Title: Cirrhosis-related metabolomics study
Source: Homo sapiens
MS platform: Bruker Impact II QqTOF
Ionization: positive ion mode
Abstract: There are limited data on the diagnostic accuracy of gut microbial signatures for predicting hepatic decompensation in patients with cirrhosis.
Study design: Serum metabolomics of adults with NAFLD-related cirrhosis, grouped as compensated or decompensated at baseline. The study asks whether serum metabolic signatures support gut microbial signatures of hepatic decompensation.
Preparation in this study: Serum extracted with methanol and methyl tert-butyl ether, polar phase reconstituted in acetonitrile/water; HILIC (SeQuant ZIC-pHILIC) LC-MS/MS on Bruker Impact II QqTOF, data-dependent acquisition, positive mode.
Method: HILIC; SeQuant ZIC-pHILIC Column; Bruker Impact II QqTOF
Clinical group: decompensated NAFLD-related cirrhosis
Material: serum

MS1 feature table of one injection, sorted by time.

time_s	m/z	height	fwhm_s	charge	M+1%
2004	246.212	1.1e3	58	-	-
2005	251.996	6.1e2	13	-	-
2005	420.341	6.0e2	12	-	-
2006	344.236	7.7e2	38	-	-
2006	664.469	7.3e2	16	-	-
2006	126.071	5.8e2	12	-	-
2006	126.060	8.5e2	32	-	-
2007	682.501	6.1e2	10	-	-
2009	227.180	5.8e2	13	-	-
2009	419.323	5.1e2	11	-	-
2009	340.041	4.8e2	9	-	-
2012	345.214	7.2e2	15	-	-
2012	144.987	6.6e2	9	-	-
2012	153.071	5.4e2	14	-	-
2012	168.075	5.4e2	20	-	-
2012	376.348	1.0e3	44	-	-
2012	240.059	8.4e2	79	-	-
2012	166.102	7.7e2	117	-	-
2012	388.261	6.3e2	47	-	-
2012	391.292	4.5e2	11	-	-
2013	368.074	5.6e2	35	-	-
2013	251.192	5.6e2	20	-	-
2014	128.086	8.1e2	96	-	-
2014	115.073	7.2e2	8	-	-
2014	364.055	6.1e2	16	-	-
2014	723.946	4.5e2	10	-	-
2014	97.068	4.0e2	7	-	-
2015	115.090	6.9e2	27	-	-
2016	297.249	4.5e2	7	-	-
2017	110.064	6.0e2	38	-	-
2017	155.111	4.3e2	13	-	-
2017	133.110	3.4e2	9	-	-
2017	102.132	9.5e2	34	-	-
2017	432.287	5.4e2	8	-	-
2019	229.206	3.7e2	7	-	-
2021	364.053	7.0e2	10	-	-
2022	348.317	4.8e2	21	-	-
2022	251.996	4.5e2	7	-	-
2023	340.151	6.6e2	5	-	-
2024	153.071	5.1e2	13	-	-
2025	113.075	7.9e2	21	-	-
2025	420.338	7.0e2	24	-	-
2027	723.957	3.8e2	6	-	-
2027	476.310	4.2e2	10	-	-
2029	163.137	4.4e2	16	-	-
2030	126.059	9.1e2	62	-	-
2030	251.993	5.2e2	9	-	-
2030	360.328	4.6e2	11	-	-
2030	117.096	4.3e2	18	-	-
2033	159.070	7.8e2	62	-	-
2033	296.124	7.4e2	29	-	-
2033	435.258	3.8e2	12	-	-
2034	212.101	1.9e3	99	-	-
2034	89.063	8.2e2	86	-	-
2034	493.157	4.5e2	19	-	-
2035	101.063	5.2e2	6	-	-
2035	399.256	4.1e2	9	-	-
2036	364.051	5.7e2	4	-	-
2037	251.192	7.9e2	21	-	-
2039	309.233	5.3e2	27	-	-
2039	330.223	5.3e2	21	-	-
2039	155.112	4.9e2	25	-	-
2041	114.095	6.8e2	17	-	-
2041	144.987	6.1e2	18	-	-
2041	143.087	5.4e2	10	-	-
2041	682.498	5.0e2	11	-	-
2041	419.324	5.1e2	5	-	-
2042	432.286	6.0e2	8	-	-
2043	124.044	8.6e2	27	-	-
2043	115.074	7.7e2	30	-	-
2043	314.155	4.8e2	16	-	-
2043	344.233	7.3e2	26	-	-
2045	110.064	7.9e2	32	-	-
2045	163.139	6.1e2	5	-	-
2045	91.058	9.0e2	101	-	-
2046	168.075	7.1e2	23	-	-
2046	364.052	6.9e2	12	-	-
2046	378.094	5.2e2	10	-	-
2047	420.338	8.0e2	15	-	-
2047	391.293	5.7e2	11	-	-
2048	368.073	6.8e2	27	-	-
2048	305.193	4.1e2	7	-	-
2048	347.203	7.7e2	14	-	-
2048	101.063	6.6e2	6	-	-
2048	73.068	4.7e2	8	-	-
2048	117.095	4.0e2	11	-	-
2049	682.498	5.7e2	13	-	-
2049	371.323	6.6e2	8	-	-
2049	301.125	3.7e2	13	-	-
2050	664.469	6.4e2	49	-	-
2052	137.076	7.6e2	20	-	-
2052	309.234	6.3e2	12	-	-
2052	723.943	3.8e2	6	-	-
2053	528.279	6.1e2	21	-	-
2053	153.071	5.9e2	36	-	-
2054	419.322	6.7e2	21	-	-
2057	163.138	5.6e2	11	-	-
2057	116.148	5.5e2	10	-	-
2057	229.202	3.9e2	4	-	-
2057	316.242	5.2e2	9	-	-
